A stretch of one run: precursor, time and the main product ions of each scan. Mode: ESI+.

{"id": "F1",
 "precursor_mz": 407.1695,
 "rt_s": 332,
 "Mz": [119.0855,157.1015,216.1755,217.1782,283.1333,297.1493,315.1591,325.1439,343.1542,361.1658,371.1480,389.1594,389.2027,407.1672],
 "abundance": [0.108,0.103,0.185,0.258,0.133,0.137,0.112,0.127,0.215,0.124,0.156,0.272,0.225,1.000]}

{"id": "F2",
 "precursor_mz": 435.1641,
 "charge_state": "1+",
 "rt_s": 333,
 "Mz": [93.0701,95.0856,107.0857,109.0650,119.0856,157.1013,177.0907,183.1174,281.1539,311.1283,343.1539,371.1477,399.1810,417.1476],
 "abundance": [0.715,0.711,0.685,0.840,0.722,0.768,0.668,0.797,0.679,0.755,0.660,0.888,0.732,1.000]}

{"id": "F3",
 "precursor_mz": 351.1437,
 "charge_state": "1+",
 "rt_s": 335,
 "Mz": [145.1011,157.1016,159.1171,199.1119,241.1224,259.1327,287.1282,287.1643,305.1388,315.1224,315.1592,333.1329,333.1701,351.1417],
 "abundance": [0.160,0.150,0.153,0.164,0.170,0.171,0.270,0.215,0.256,0.197,0.246,0.289,0.301,1.000]}

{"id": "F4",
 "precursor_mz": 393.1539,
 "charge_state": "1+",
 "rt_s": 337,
 "Mz": [109.0647,241.1237,283.1331,287.1292,301.1439,311.1289,311.1644,329.1387,329.1757,347.1494,357.1328,375.1392,375.1821,393.1518],
 "abundance": [0.115,0.133,0.127,0.127,0.173,0.128,0.160,0.221,0.147,0.170,0.156,0.261,0.199,1.000]}

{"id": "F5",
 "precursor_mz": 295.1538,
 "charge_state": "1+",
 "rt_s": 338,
 "Mz": [107.0855,109.0649,119.0855,145.1010,189.0910,189.1271,217.1220,231.1017,231.1377,249.1493,259.1329,277.1073,277.1436,295.1524],
 "abundance": [0.172,0.161,0.211,0.172,0.162,0.161,0.200,0.175,0.310,0.191,0.213,0.155,0.309,1.000]}

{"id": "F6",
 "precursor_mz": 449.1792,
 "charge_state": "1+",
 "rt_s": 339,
 "Mz": [105.0700,107.0859,135.0806,151.0758,157.1012,173.0963,215.1064,293.1523,339.1603,385.1651,417.1523,431.1639,431.2182,449.1758],
 "abundance": [0.137,0.209,0.127,0.156,0.142,0.182,0.130,0.155,0.141,0.199,0.130,0.366,0.128,1.000]}

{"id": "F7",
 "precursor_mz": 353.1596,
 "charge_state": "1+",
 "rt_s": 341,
 "Mz": [109.0647,119.0852,145.1016,159.1169,173.0965,201.1275,229.1229,243.1380,271.1332,289.1440,307.1544,317.1387,335.1490,353.1571],
 "abundance": [0.217,0.202,0.209,0.201,0.218,0.201,0.287,0.329,0.317,0.441,0.237,0.453,0.468,1.000]}

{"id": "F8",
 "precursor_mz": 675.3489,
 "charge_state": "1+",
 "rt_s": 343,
 "Mz": [135.0679,156.8133,176.1070,177.1151,206.1179,206.8967,234.1136,274.1186,601.3486,675.3501],
 "abundance": [0.023,0.015,0.483,0.124,0.116,0.017,0.020,0.015,0.272,1.000]}

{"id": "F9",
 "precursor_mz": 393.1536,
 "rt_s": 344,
 "Mz": [157.1012,241.1222,283.1360,301.1433,311.1279,311.1643,329.1388,329.1752,347.1490,357.1317,357.1708,375.1382,375.1833,393.1516],
 "abundance": [0.136,0.129,0.129,0.145,0.142,0.165,0.244,0.163,0.160,0.155,0.208,0.310,0.240,1.000]}

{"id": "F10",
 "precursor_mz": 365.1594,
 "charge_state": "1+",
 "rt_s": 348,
 "Mz": [171.1169,241.1225,255.1381,259.1337,273.1484,283.1331,287.1284,301.1439,319.1544,329.1380,329.1754,347.1485,347.1862,365.1573],
 "abundance": [0.130,0.128,0.161,0.128,0.129,0.162,0.130,0.288,0.206,0.179,0.138,0.292,0.186,1.000]}

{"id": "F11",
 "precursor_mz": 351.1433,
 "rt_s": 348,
 "Mz": [119.0857,213.1272,227.1071,241.1214,259.1324,269.1537,287.1283,287.1645,305.1385,315.1228,315.1591,333.1327,333.1698,351.1412],
 "abundance": [0.149,0.152,0.150,0.157,0.225,0.186,0.243,0.253,0.187,0.158,0.230,0.313,0.354,1.000]}

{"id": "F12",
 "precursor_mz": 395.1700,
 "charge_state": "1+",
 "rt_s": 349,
 "Mz": [133.1013,157.1014,243.1384,271.1332,285.1491,313.1439,317.1383,331.1541,341.1392,349.1634,359.1491,359.1863,377.1578,395.1664],
 "abundance": [0.231,0.216,0.224,0.239,0.316,0.356,0.218,0.525,0.239,0.244,0.453,0.227,0.568,1.000]}

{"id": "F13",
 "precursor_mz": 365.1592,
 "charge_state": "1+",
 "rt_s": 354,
 "Mz": [107.0855,119.0857,157.1012,241.1224,255.1384,273.1487,283.1335,301.1436,319.1546,329.1380,329.1746,347.1493,347.1858,365.1573],
 "abundance": [0.165,0.155,0.179,0.150,0.162,0.162,0.160,0.314,0.194,0.212,0.202,0.331,0.232,1.000]}

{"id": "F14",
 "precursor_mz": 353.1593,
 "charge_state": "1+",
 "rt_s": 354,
 "Mz": [107.0857,119.0858,145.1014,187.1119,229.1233,243.1379,247.1329,271.1331,275.1279,289.1439,317.1382,317.1749,335.1491,353.1566],
 "abundance": [0.246,0.235,0.236,0.272,0.292,0.261,0.244,0.301,0.265,0.455,0.348,0.238,0.467,1.000]}

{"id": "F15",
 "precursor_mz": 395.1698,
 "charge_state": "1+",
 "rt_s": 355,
 "Mz": [107.0853,109.0649,171.1172,173.0960,243.1388,271.1331,285.1489,313.1437,331.1542,349.1650,359.1484,359.1872,377.1592,395.1671],
 "abundance": [0.180,0.193,0.175,0.185,0.223,0.255,0.261,0.302,0.444,0.187,0.321,0.191,0.405,1.000]}

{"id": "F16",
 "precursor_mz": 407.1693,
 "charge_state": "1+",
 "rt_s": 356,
 "Mz": [109.0648,121.1013,159.0808,297.1490,325.1436,325.1808,343.1548,343.1923,361.1646,371.1462,371.1874,389.1551,389.2052,407.1669],
 "abundance": [0.115,0.098,0.109,0.104,0.114,0.104,0.175,0.103,0.140,0.140,0.110,0.210,0.155,1.000]}

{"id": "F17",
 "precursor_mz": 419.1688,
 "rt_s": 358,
 "Mz": [95.0492,109.0651,145.1013,149.0966,164.0706,171.1171,181.0993,195.1172,309.1486,355.1535,383.1849,401.1526,401.1976,419.1638],
 "abundance": [0.080,0.084,0.073,0.073,0.169,0.073,0.073,0.073,0.075,0.086,0.072,0.163,0.092,1.000]}

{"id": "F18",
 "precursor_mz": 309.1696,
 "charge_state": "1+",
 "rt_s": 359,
 "Mz": [97.0649,107.0856,119.0854,133.1013,141.0913,145.1012,203.1066,217.1232,245.1170,245.1543,273.1472,291.1228,291.1588,309.1678],
 "abundance": [1.000,0.173,0.163,0.152,0.158,0.159,0.159,0.154,0.224,0.169,0.166,0.199,0.260,0.735]}

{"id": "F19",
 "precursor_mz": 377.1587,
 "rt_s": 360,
 "Mz": [107.0855,119.0856,157.1016,161.0964,267.1381,285.1492,313.1435,313.1803,331.1548,341.1449,341.1755,359.1469,359.1872,377.1571],
 "abundance": [0.076,0.075,0.066,0.067,0.072,0.087,0.136,0.078,0.109,0.083,0.080,0.145,0.123,1.000]}

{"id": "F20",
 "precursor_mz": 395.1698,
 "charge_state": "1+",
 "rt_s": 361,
 "Mz": [93.0700,107.0856,119.0856,133.1009,173.0960,271.1325,285.1490,313.1436,317.1384,331.1544,349.1646,359.1494,377.1566,395.1674],
 "abundance": [0.213,0.264,0.226,0.236,0.217,0.249,0.286,0.324,0.278,0.389,0.232,0.434,0.505,1.000]}

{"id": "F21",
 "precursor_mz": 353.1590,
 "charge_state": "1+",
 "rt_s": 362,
 "Mz": [105.0699,107.0855,119.0855,145.1011,173.0959,229.1224,243.1384,271.1334,289.1438,307.1553,317.1377,317.1747,335.1486,353.1571],
 "abundance": [0.270,0.262,0.263,0.271,0.253,0.268,0.283,0.308,0.479,0.278,0.288,0.311,0.546,1.000]}

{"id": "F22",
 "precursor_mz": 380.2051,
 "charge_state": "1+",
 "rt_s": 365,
 "Mz": [107.0857,109.0646,159.1165,161.0962,229.1225,257.1539,271.1332,280.8833,299.1650,317.1385,317.1751,345.1701,363.1394,363.1818],
 "abundance": [0.515,0.505,0.634,0.537,0.593,0.659,0.546,0.499,0.607,0.662,0.854,0.694,0.738,1.000]}

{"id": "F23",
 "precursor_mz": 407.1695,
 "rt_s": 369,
 "Mz": [107.0854,119.0854,135.0805,217.1783,269.1526,283.1337,297.1477,315.1584,343.1532,371.1441,371.1859,389.1523,389.2039,407.1667],
 "abundance": [0.115,0.145,0.109,0.145,0.125,0.110,0.125,0.115,0.121,0.131,0.125,0.215,0.160,1.000]}

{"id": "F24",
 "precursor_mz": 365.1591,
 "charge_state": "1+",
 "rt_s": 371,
 "Mz": [107.0856,133.1011,145.1013,171.1168,255.1382,273.1488,283.1382,301.1436,319.1541,329.1402,329.1698,347.1483,347.1851,365.1570],
 "abundance": [0.173,0.161,0.151,0.229,0.157,0.168,0.160,0.285,0.292,0.190,0.174,0.252,0.304,1.000]}

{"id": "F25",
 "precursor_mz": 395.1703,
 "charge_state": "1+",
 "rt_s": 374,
 "Mz": [109.0647,133.1015,145.1013,159.1170,229.1228,271.1335,285.1487,297.1861,313.1429,313.1802,331.1535,359.1490,377.1565,395.1659],
 "abundance": [0.235,0.225,0.230,0.224,0.222,0.252,0.290,0.246,0.353,0.224,0.368,0.335,0.472,1.000]}

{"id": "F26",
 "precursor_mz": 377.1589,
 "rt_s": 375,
 "Mz": [83.0493,107.0854,111.0440,129.0545,167.1431,171.1171,239.1637,313.1436,313.1795,331.1542,341.1740,359.1480,359.1871,377.1570],
 "abundance": [0.157,0.087,0.113,0.564,0.438,0.094,0.341,0.145,0.099,0.119,0.101,0.220,0.177,1.000]}

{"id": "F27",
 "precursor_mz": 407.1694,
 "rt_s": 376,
 "Mz": [81.0701,93.0699,145.1013,157.1013,161.0963,216.1752,217.1783,283.1335,325.1805,343.1526,371.1488,389.1553,389.2029,407.1667],
 "abundance": [0.129,0.125,0.174,0.153,0.127,0.151,0.230,0.131,0.131,0.170,0.132,0.252,0.212,1.000]}

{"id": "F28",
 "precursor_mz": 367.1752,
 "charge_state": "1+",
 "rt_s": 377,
 "Mz": [107.0857,117.0911,121.1017,133.1015,145.1012,171.1170,243.1384,257.1548,285.1493,303.1600,331.1542,332.1881,349.1644,367.1723],
 "abundance": [0.329,0.468,0.305,0.361,0.340,0.309,0.295,0.354,0.470,0.479,0.373,0.590,0.587,1.000]}

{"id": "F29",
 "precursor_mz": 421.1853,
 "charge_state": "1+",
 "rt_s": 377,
 "Mz": [95.0855,105.0698,107.0854,119.0854,149.0963,157.1011,169.1012,173.0959,339.1587,357.1695,359.1827,385.1634,403.1718,421.1824],
 "abundance": [0.098,0.093,0.114,0.102,0.114,0.112,0.093,0.095,0.133,0.141,0.090,0.124,0.199,1.000]}

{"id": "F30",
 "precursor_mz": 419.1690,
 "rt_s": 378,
 "Mz": [93.0700,109.0648,119.0857,135.0806,145.1012,159.0803,281.1525,355.1540,355.1908,373.1633,383.1862,401.1499,401.2020,419.1677],
 "abundance": [0.070,0.077,0.086,0.084,0.067,0.068,0.067,0.075,0.100,0.074,0.080,0.112,0.168,1.000]}

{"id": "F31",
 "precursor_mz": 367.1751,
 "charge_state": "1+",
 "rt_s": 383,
 "Mz": [95.0493,159.1175,229.1219,243.1380,257.1543,271.1324,275.1646,285.1488,289.1439,303.1592,305.1724,331.1538,349.1650,367.1724],
 "abundance": [0.241,0.245,0.252,0.284,0.276,0.257,0.257,0.433,0.251,0.426,0.496,0.446,0.491,1.000]}

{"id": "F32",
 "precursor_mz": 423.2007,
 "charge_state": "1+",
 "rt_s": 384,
 "Mz": [95.0492,95.0856,107.0855,109.0650,119.0855,133.1012,135.0806,161.0964,171.1176,173.0964,341.1755,359.1860,405.1902,423.1967],
 "abundance": [0.260,0.200,0.240,0.275,0.261,0.244,0.224,0.229,0.196,0.194,0.259,0.267,0.336,1.000]}

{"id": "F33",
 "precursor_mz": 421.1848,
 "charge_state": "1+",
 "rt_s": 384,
 "Mz": [93.0700,119.0856,123.0807,145.1011,157.1017,173.0964,339.1584,339.1960,357.1697,385.1645,385.2033,403.1692,403.2134,421.1797],
 "abundance": [0.127,0.126,0.150,0.149,0.130,0.130,0.157,0.136,0.178,0.120,0.123,0.211,0.139,1.000]}

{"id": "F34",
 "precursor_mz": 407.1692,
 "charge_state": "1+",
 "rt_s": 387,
 "Mz": [109.0652,119.0855,135.0804,159.1173,173.0964,177.0910,297.1486,325.1804,343.1534,343.1918,371.1864,389.1514,389.2013,407.1660],
 "abundance": [0.196,0.135,0.131,0.135,0.148,0.126,0.128,0.134,0.158,0.164,0.168,0.245,0.236,1.000]}

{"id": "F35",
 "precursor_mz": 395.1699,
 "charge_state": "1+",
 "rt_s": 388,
 "Mz": [107.0857,109.0651,119.0855,135.0807,157.1015,161.0963,285.1484,303.1597,313.1434,313.1807,331.1546,359.1858,377.1554,395.1654],
 "abundance": [0.303,0.325,0.341,0.321,0.271,0.324,0.299,0.316,0.272,0.293,0.387,0.298,0.497,1.000]}

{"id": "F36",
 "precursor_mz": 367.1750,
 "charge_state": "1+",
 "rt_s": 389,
 "Mz": [107.0858,119.0853,121.1012,159.1166,161.0960,171.1162,243.1376,261.1498,285.1483,303.1592,321.1667,331.1541,349.1642,367.1717],
 "abundance": [0.391,0.431,0.348,0.356,0.409,0.340,0.430,0.353,0.491,0.559,0.374,0.539,0.714,1.000]}

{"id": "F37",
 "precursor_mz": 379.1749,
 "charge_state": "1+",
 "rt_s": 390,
 "Mz": [107.0856,119.0856,145.1014,171.1170,213.1270,255.1374,287.1644,297.1490,301.1438,315.1591,333.1697,343.1543,361.1638,379.1725],
 "abundance": [0.143,0.108,0.118,0.142,0.115,0.117,0.122,0.114,0.119,0.193,0.192,0.193,0.366,1.000]}

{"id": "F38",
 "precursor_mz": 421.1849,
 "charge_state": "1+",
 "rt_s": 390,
 "Mz": [95.0492,95.0856,105.0700,107.0857,109.0649,119.0854,123.0807,133.1011,157.1013,311.1635,339.1593,357.1689,385.1642,403.1690],
 "abundance": [0.699,0.641,0.605,0.641,0.655,0.690,0.640,0.674,0.640,0.608,0.737,1.000,0.780,0.894]}

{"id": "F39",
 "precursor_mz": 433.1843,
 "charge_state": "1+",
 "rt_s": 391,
 "Mz": [81.0700,93.0700,95.0492,95.0857,109.0650,109.1010,121.1011,123.0805,145.1014,171.1166,173.0964,415.1723,415.2125,433.1794],
 "abundance": [0.128,0.108,0.116,0.115,0.107,0.108,0.117,0.106,0.116,0.121,0.126,0.158,0.158,1.000]}

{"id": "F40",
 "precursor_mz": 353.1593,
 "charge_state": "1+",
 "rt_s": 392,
 "Mz": [107.0856,109.0645,119.0854,145.1010,173.1321,187.1116,229.1226,289.1434,307.1524,317.1374,317.1741,335.1485,335.1860,353.1572],
 "abundance": [0.380,0.337,0.344,0.437,0.318,0.346,0.371,0.474,0.350,0.345,0.412,0.534,0.365,1.000]}

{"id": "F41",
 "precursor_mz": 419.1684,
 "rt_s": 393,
 "Mz": [95.0492,95.0856,107.0856,119.0856,121.1013,145.1013,195.1170,281.1532,337.1797,355.1918,383.1845,401.1584,401.1965,419.1663],
 "abundance": [0.108,0.123,0.093,0.120,0.096,0.116,0.095,0.113,0.120,0.088,0.100,0.119,0.138,1.000]}

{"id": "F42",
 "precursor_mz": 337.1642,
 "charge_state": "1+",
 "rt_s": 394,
 "Mz": [119.0856,145.1013,159.1171,171.1170,185.1326,245.1536,255.1391,273.1490,291.1595,301.1435,301.1799,319.1544,319.1905,337.1627],
 "abundance": [0.126,0.121,0.123,0.140,0.122,0.156,0.148,0.216,0.154,0.204,0.147,0.299,0.154,1.000]}

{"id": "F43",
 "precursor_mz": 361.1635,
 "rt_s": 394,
 "Mz": [93.0700,119.0856,133.1012,157.1016,209.1328,227.1433,255.1387,269.1537,297.1494,315.1591,325.1800,343.1537,343.1913,361.1624],
 "abundance": [0.059,0.100,0.063,0.075,0.058,0.062,0.091,0.063,0.101,0.133,0.069,0.155,0.098,1.000]}

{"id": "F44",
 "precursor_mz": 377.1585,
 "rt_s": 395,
 "Mz": [107.0855,119.0859,143.0858,157.1014,159.1170,171.1171,295.1697,299.1648,313.1436,313.1801,341.1752,359.1470,359.1877,377.1565],
 "abundance": [0.149,0.119,0.128,0.110,0.108,0.111,0.115,0.113,0.160,0.149,0.149,0.228,0.217,1.000]}

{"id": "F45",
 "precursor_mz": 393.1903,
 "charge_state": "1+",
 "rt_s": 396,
 "Mz": [95.0492,107.0853,119.0855,133.1013,135.0805,157.1014,173.0963,283.1696,311.1642,325.1632,329.1753,357.1758,375.1795,393.1885],
 "abundance": [0.113,0.127,0.117,0.102,0.109,0.116,0.106,0.110,0.140,0.193,0.122,0.137,0.214,1.000]}

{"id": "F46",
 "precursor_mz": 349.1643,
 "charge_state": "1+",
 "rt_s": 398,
 "Mz": [81.0701,107.0856,121.1013,197.1329,243.1375,257.1538,285.1488,285.1848,303.1593,313.1432,313.1802,331.1541,331.1904,349.1624],
 "abundance": [0.141,0.134,0.121,0.120,0.140,0.158,0.245,0.121,0.208,0.172,0.160,0.327,0.200,1.000]}

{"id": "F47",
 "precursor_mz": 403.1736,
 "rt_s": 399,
 "Mz": [81.0702,93.0700,95.0493,95.0855,109.0647,123.0806,145.1015,171.1176,339.1965,357.1705,367.1532,385.1580,385.2007,403.1730],
 "abundance": [0.080,0.062,0.063,0.087,0.070,0.057,0.076,0.060,0.081,0.076,0.057,0.109,0.073,1.000]}

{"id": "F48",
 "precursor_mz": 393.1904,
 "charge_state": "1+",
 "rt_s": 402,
 "Mz": [95.0854,105.0702,107.0852,109.0650,133.1014,157.1015,161.0965,171.1166,311.1645,329.1748,347.1856,357.1694,375.1803,393.1885],
 "abundance": [0.137,0.111,0.134,0.132,0.116,0.114,0.129,0.123,0.154,0.182,0.137,0.147,0.280,1.000]}

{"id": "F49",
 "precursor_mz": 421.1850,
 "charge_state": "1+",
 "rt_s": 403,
 "Mz": [93.0701,95.0494,95.0856,133.1014,161.0957,171.1167,197.1333,339.1587,357.1692,375.1806,385.1642,389.1568,403.1685,403.2143],
 "abundance": [0.532,0.491,0.682,0.546,0.554,0.553,0.522,0.600,0.915,0.524,0.540,0.511,1.000,0.611]}

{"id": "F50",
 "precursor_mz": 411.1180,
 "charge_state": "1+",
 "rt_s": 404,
 "Mz": [81.0699,105.0696,107.0853,127.0389,145.0491,145.1007,159.1169,161.0961,171.1163,173.1323,187.1115,357.1671,375.1787,411.1168],
 "abundance": [0.048,0.040,0.052,0.087,0.052,0.049,0.039,0.042,0.050,0.040,0.040,0.041,0.046,1.000]}

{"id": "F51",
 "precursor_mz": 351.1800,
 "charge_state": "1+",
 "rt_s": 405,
 "Mz": [107.0858,119.0854,145.1014,157.1012,159.1172,171.1167,241.1227,269.1535,273.1492,287.1644,305.1752,315.1588,333.1697,351.1782],
 "abundance": [0.161,0.160,0.198,0.168,0.179,0.161,0.165,0.167,0.185,0.363,0.213,0.254,0.360,1.000]}

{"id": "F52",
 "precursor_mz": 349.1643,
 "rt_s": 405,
 "Mz": [107.0855,119.0856,133.1012,145.1011,161.0963,243.1382,257.1532,285.1486,303.1586,313.1436,313.1799,331.1535,331.1907,349.1625],
 "abundance": [0.146,0.138,0.140,0.141,0.137,0.149,0.188,0.229,0.181,0.139,0.189,0.288,0.238,1.000]}

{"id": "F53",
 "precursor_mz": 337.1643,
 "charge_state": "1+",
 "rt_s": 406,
 "Mz": [93.0698,107.0855,109.1013,157.1010,159.1165,185.1322,231.1370,245.1537,255.1386,273.1487,301.1436,301.1799,319.1540,337.1624],
 "abundance": [0.172,0.167,0.175,0.179,0.169,0.215,0.172,0.225,0.200,0.253,0.212,0.170,0.379,1.000]}

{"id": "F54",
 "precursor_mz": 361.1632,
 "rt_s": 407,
 "Mz": [107.0855,133.1011,157.1015,159.1167,171.1169,209.1327,255.1382,269.1536,297.1484,297.1850,315.1585,343.1545,343.1860,361.1621],
 "abundance": [0.062,0.057,0.054,0.052,0.063,0.052,0.057,0.072,0.075,0.068,0.097,0.130,0.107,1.000]}

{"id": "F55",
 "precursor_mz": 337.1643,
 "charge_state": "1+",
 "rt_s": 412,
 "Mz": [107.0855,119.0857,133.1015,145.1013,159.1171,245.1535,259.1333,273.1484,291.1597,301.1437,301.1797,319.1537,319.1902,337.1623],
 "abundance": [0.261,0.248,0.269,0.226,0.230,0.310,0.268,0.519,0.272,0.264,0.270,0.420,0.259,1.000]}

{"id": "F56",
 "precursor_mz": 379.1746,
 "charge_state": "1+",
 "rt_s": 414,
 "Mz": [95.0492,95.0857,109.0648,135.0808,161.0963,269.1544,297.1487,315.1584,315.1962,333.1698,343.1536,361.1639,361.2012,379.1725],
 "abundance": [0.147,0.166,0.153,0.150,0.162,0.167,0.181,0.261,0.144,0.148,0.153,0.310,0.155,1.000]}

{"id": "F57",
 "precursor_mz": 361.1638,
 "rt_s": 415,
 "Mz": [107.0857,119.0857,145.1015,157.1014,255.1373,269.1540,297.1484,297.1851,315.1591,315.1961,325.1429,343.1577,343.1880,361.1623],
 "abundance": [0.060,0.071,0.060,0.065,0.058,0.086,0.103,0.066,0.122,0.066,0.067,0.129,0.133,1.000]}

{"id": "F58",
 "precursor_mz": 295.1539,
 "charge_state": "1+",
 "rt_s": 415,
 "Mz": [119.0854,121.1012,145.1014,175.1117,189.1276,203.1427,213.1277,217.1221,231.1380,249.1481,259.1321,277.1436,277.2008,295.1516],
 "abundance": [0.209,0.374,0.213,0.290,0.266,0.205,0.267,0.234,0.549,0.219,0.392,0.496,0.337,1.000]}

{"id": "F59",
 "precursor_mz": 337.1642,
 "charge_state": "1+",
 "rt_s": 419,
 "Mz": [105.0699,119.0858,133.1012,145.1011,159.1164,171.1168,245.1540,259.1333,273.1487,291.1597,301.1437,319.1542,319.1905,337.1626],
 "abundance": [0.214,0.231,0.227,0.232,0.220,0.212,0.302,0.595,0.360,0.331,0.374,0.679,0.309,1.000]}

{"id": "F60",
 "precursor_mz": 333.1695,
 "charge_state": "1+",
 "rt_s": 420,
 "Mz": [107.0856,119.0855,131.0857,135.0802,145.1010,157.1013,159.1165,241.1586,269.1541,287.1643,297.1489,315.1588,315.1963,333.1678],
 "abundance": [0.126,0.118,0.107,0.104,0.104,0.141,0.112,0.132,0.192,0.209,0.116,0.302,0.170,1.000]}

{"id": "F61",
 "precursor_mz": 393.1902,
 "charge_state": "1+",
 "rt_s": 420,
 "Mz": [81.0701,95.0856,107.0855,109.0650,123.0806,133.1013,145.1014,147.0804,157.1014,329.1757,357.1702,361.1629,375.1750,393.1884],
 "abundance": [0.119,0.112,0.112,0.136,0.118,0.150,0.122,0.114,0.141,0.162,0.121,0.122,0.283,1.000]}

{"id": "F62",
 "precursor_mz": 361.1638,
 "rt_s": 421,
 "Mz": [133.1010,157.1014,171.1169,173.0963,269.1540,283.1700,297.1483,297.1848,315.1593,325.1427,325.1805,343.1559,343.1889,361.1622],
 "abundance": [0.059,0.066,0.075,0.060,0.072,0.060,0.091,0.072,0.101,0.068,0.066,0.139,0.133,1.000]}

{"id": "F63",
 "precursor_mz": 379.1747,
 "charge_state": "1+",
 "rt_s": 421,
 "Mz": [93.0700,107.0856,119.0855,145.1013,159.0807,159.1170,171.1168,315.1588,333.1697,343.1533,347.1471,361.1633,361.2015,379.1723],
 "abundance": [0.142,0.165,0.152,0.148,0.134,0.141,0.140,0.244,0.193,0.162,0.187,0.336,0.162,1.000]}

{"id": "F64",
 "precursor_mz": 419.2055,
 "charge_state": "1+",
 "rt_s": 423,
 "Mz": [93.0698,105.0700,107.0854,119.0854,121.0647,131.0856,145.1013,183.1172,225.1275,337.1801,383.1848,387.1810,401.1938,419.2104],
 "abundance": [0.107,0.107,0.102,0.111,0.093,0.137,0.114,0.101,0.094,0.093,0.154,0.092,0.201,1.000]}

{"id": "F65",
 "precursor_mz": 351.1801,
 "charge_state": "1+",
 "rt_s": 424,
 "Mz": [93.0701,95.0857,107.0855,119.0858,133.1011,157.1014,159.1168,171.1167,185.1328,287.1641,305.1751,315.1590,333.1698,351.1782],
 "abundance": [0.242,0.221,0.280,0.234,0.225,0.231,0.237,0.258,0.230,0.478,0.251,0.391,0.508,1.000]}

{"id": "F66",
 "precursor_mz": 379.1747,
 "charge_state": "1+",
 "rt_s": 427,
 "Mz": [95.0493,107.0855,119.0856,157.1015,159.1170,185.1329,269.1537,315.1591,333.1698,343.1543,347.1472,361.1644,361.2024,379.1721],
 "abundance": [0.180,0.177,0.174,0.161,0.167,0.172,0.172,0.218,0.171,0.226,0.163,0.383,0.219,1.000]}

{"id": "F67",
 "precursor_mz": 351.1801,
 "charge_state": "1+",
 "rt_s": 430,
 "Mz": [101.0598,121.0647,121.1011,171.1172,173.0961,259.1691,269.1537,287.1642,305.1750,315.1588,315.1954,333.1692,333.2054,351.1778],
 "abundance": [1.000,0.108,0.111,0.106,0.109,0.107,0.108,0.243,0.120,0.197,0.117,0.214,0.140,0.565]}

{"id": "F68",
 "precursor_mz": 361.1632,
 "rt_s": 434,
 "Mz": [107.0855,119.0855,145.1008,157.1010,159.1172,171.1171,173.0963,297.1490,315.1591,315.1952,325.1805,343.1532,343.1899,361.1621],
 "abundance": [0.100,0.083,0.087,0.084,0.073,0.086,0.070,0.110,0.127,0.070,0.089,0.128,0.134,1.000]}

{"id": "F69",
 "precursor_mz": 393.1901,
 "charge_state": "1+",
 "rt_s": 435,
 "Mz": [81.0701,93.0701,95.0852,119.0856,121.1010,123.0806,135.0802,157.1011,161.0962,173.0963,329.1747,357.1696,375.1807,393.1884],
 "abundance": [0.139,0.202,0.200,0.206,0.209,0.143,0.138,0.139,0.148,0.165,0.163,0.172,0.185,1.000]}

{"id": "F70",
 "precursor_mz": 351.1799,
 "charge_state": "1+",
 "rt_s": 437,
 "Mz": [95.0856,107.0856,119.0860,121.1015,133.1010,171.1163,259.1694,287.1644,305.1749,315.1587,315.1959,333.1691,333.2053,351.1777],
 "abundance": [0.217,0.221,0.225,0.254,0.221,0.189,0.197,0.368,0.235,0.203,0.212,0.419,0.200,1.000]}

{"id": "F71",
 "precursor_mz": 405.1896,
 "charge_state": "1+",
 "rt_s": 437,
 "Mz": [81.0701,93.0700,95.0491,105.0698,107.0855,121.1011,133.1012,145.1012,157.1014,175.1118,341.1732,387.1748,387.2179,405.1875],
 "abundance": [0.071,0.087,0.084,0.077,0.076,0.088,0.075,0.073,0.097,0.087,0.084,0.170,0.107,1.000]}

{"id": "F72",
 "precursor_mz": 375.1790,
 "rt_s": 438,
 "Mz": [93.0701,109.0649,119.0855,121.1014,123.0804,145.1012,157.1013,159.1173,171.1173,311.1643,329.1741,357.1688,357.2067,375.1781],
 "abundance": [0.066,0.065,0.100,0.064,0.064,0.077,0.088,0.064,0.065,0.078,0.068,0.145,0.082,1.000]}

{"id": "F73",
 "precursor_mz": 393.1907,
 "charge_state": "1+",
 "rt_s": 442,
 "Mz": [95.0858,119.0857,145.1013,150.0266,157.1014,171.1170,173.0961,185.1327,187.1118,273.1485,329.1736,357.1698,375.1770,393.1879],
 "abundance": [0.154,0.203,0.182,0.186,0.173,0.196,0.159,0.184,0.157,0.180,0.199,0.164,0.256,1.000]}

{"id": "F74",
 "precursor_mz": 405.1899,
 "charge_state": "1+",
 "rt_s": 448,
 "Mz": [95.0856,105.0698,107.0857,119.0860,149.0959,157.1013,171.1172,341.1737,341.2113,369.2070,373.1625,387.1783,387.2164,405.1870],
 "abundance": [0.096,0.135,0.140,0.120,0.108,0.116,0.140,0.118,0.116,0.097,0.096,0.145,0.168,1.000]}

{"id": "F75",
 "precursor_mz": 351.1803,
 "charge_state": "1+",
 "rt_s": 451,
 "Mz": [107.0855,119.0854,121.1011,145.1010,171.1166,173.1330,217.1224,273.1484,287.1648,305.1752,315.1592,333.1694,333.2059,351.1777],
 "abundance": [0.365,0.263,0.275,0.330,0.286,0.274,0.259,0.262,0.448,0.328,0.366,0.564,0.362,1.000]}

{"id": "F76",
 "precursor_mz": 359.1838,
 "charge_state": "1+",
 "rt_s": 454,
 "Mz": [81.0701,93.0699,95.0856,107.0856,109.0648,113.0963,121.1012,133.1015,187.1124,313.1802,323.1639,341.1746,341.2122,359.1833],
 "abundance": [0.066,0.059,0.101,0.069,0.059,0.073,0.060,0.066,0.057,0.080,0.060,0.109,0.060,1.000]}

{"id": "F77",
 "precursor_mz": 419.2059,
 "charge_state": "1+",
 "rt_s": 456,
 "Mz": [93.0700,107.0858,109.0650,121.1012,122.0603,131.0858,133.1010,135.0807,145.1014,149.0960,157.1014,387.1794,401.1962,419.2031],
 "abundance": [0.108,0.100,0.118,0.110,0.129,0.114,0.118,0.098,0.099,0.115,0.114,0.119,0.146,1.000]}

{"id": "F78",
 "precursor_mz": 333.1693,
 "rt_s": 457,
 "Mz": [93.0701,95.0857,105.0702,107.0854,119.0857,133.1012,135.0806,171.1172,269.1537,287.1640,297.1851,315.1594,315.1959,333.1676],
 "abundance": [0.165,0.132,0.142,0.159,0.192,0.124,0.127,0.135,0.154,0.237,0.152,0.310,0.258,1.000]}

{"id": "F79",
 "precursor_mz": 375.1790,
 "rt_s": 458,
 "Mz": [81.0701,95.0856,107.0855,109.1012,119.0857,157.1014,169.1014,243.1390,283.1702,311.1638,339.1958,357.1692,357.2068,375.1777],
 "abundance": [0.058,0.079,0.072,0.072,0.059,0.085,0.058,0.058,0.059,0.069,0.078,0.096,0.085,1.000]}

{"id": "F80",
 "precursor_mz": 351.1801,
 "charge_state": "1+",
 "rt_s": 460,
 "Mz": [107.0855,109.1012,119.0853,133.1011,145.1016,157.1015,159.1168,273.1495,287.1643,305.1754,315.1947,333.1674,333.2043,351.1781],
 "abundance": [0.315,0.264,0.294,0.287,0.305,0.262,0.290,0.259,0.273,0.258,0.279,0.478,0.318,1.000]}

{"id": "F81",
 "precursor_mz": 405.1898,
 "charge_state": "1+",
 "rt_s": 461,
 "Mz": [95.0854,105.0700,107.0856,121.1010,133.1014,145.1013,147.0808,157.1012,171.1171,327.1959,341.1752,341.2128,387.2169,405.1875],
 "abundance": [0.111,0.102,0.125,0.135,0.126,0.100,0.100,0.113,0.178,0.103,0.100,0.124,0.178,1.000]}

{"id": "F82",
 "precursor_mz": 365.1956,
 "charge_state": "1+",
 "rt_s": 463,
 "Mz": [93.0701,107.0855,119.0852,123.0806,133.1013,145.1011,157.1014,159.1172,171.1171,199.1120,301.1798,329.1748,347.1855,365.1934],
 "abundance": [0.211,0.295,0.277,0.211,0.224,0.218,0.233,0.251,0.303,0.222,0.365,0.269,0.489,1.000]}

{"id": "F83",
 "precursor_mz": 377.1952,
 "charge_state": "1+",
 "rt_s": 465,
 "Mz": [81.0701,95.0858,107.0856,109.1011,119.0857,133.1014,159.1172,171.1174,285.1867,313.1801,317.1744,341.1746,359.1833,377.1938],
 "abundance": [0.141,0.135,0.129,0.094,0.133,0.157,0.122,0.096,0.104,0.160,0.111,0.144,0.231,1.000]}

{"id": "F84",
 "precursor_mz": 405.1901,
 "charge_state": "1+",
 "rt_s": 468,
 "Mz": [93.0699,95.0858,105.0701,107.0857,119.0857,121.1014,133.1012,145.1013,159.1166,197.1324,223.1481,387.1783,387.2159,405.1873],
 "abundance": [0.098,0.095,0.120,0.101,0.107,0.118,0.101,0.098,0.097,0.102,0.100,0.160,0.197,1.000]}

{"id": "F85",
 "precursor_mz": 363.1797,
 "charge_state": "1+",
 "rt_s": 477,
 "Mz": [83.0493,95.0492,95.0855,109.0650,119.0857,157.1015,171.1171,271.1694,285.1486,299.1650,317.1753,345.1694,345.2065,363.1780],
 "abundance": [0.123,0.115,0.149,0.098,0.160,0.112,0.106,0.100,0.108,0.139,0.126,0.241,0.099,1.000]}

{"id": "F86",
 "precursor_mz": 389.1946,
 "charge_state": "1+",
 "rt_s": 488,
 "Mz": [81.0702,95.0855,105.0701,107.0854,119.0857,121.1014,123.0803,131.0856,145.1014,201.1270,325.1805,371.1852,371.2222,389.1936],
 "abundance": [0.100,0.093,0.087,0.078,0.093,0.076,0.070,0.069,0.089,0.070,0.073,0.096,0.082,1.000]}

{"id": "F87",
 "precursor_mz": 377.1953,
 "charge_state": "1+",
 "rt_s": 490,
 "Mz": [81.0700,93.0701,95.0855,105.0700,107.0855,119.0857,145.1013,157.1014,317.1749,331.1896,341.1752,359.1840,359.2221,377.1934],
 "abundance": [0.157,0.101,0.109,0.119,0.139,0.113,0.103,0.109,0.100,0.099,0.123,0.183,0.169,1.000]}

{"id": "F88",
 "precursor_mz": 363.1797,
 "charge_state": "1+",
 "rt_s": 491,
 "Mz": [93.0699,105.0698,107.0855,145.1015,147.1171,161.0964,175.1123,295.1516,299.1650,317.1757,327.1602,345.1692,345.2066,363.1780],
 "abundance": [0.194,0.199,0.154,0.159,0.151,0.160,0.150,0.167,0.172,0.210,0.150,0.333,0.175,1.000]}

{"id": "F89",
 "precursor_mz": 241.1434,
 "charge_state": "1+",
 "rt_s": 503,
 "Mz": [93.0700,107.0856,119.0855,121.1012,123.0805,125.0962,135.1168,145.1008,163.1118,177.1272,181.1223,205.1222,223.1326,241.1418],
 "abundance": [0.173,0.389,0.225,1.000,0.183,0.333,0.862,0.192,0.474,0.245,0.340,0.407,0.423,0.519]}

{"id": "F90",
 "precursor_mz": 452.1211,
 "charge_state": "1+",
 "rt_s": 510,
 "Mz": [138.1278,288.2325,290.2481,324.2101,416.1456,452.1214],
 "abundance": [1.000,0.070,0.255,0.041,0.054,0.803]}

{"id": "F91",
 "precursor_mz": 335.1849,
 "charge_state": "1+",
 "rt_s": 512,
 "Mz": [93.0698,107.0855,109.0647,119.0856,121.1012,131.0856,133.1013,145.1014,159.1169,275.2003,299.2009,317.1747,317.2113,335.1831],
 "abundance": [0.211,0.238,0.203,0.239,0.214,0.214,0.253,0.221,0.195,0.207,0.223,0.393,0.342,1.000]}

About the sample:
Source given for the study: environmental samples
Instrument: Q Exactive
Study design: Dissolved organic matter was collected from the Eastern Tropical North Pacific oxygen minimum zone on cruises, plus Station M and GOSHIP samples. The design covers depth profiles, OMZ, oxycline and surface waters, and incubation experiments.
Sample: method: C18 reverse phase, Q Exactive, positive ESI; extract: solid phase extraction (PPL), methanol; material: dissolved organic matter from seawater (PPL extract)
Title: Lab ETNP 2017 and 2018
Tags: DOM, marine metabolomes
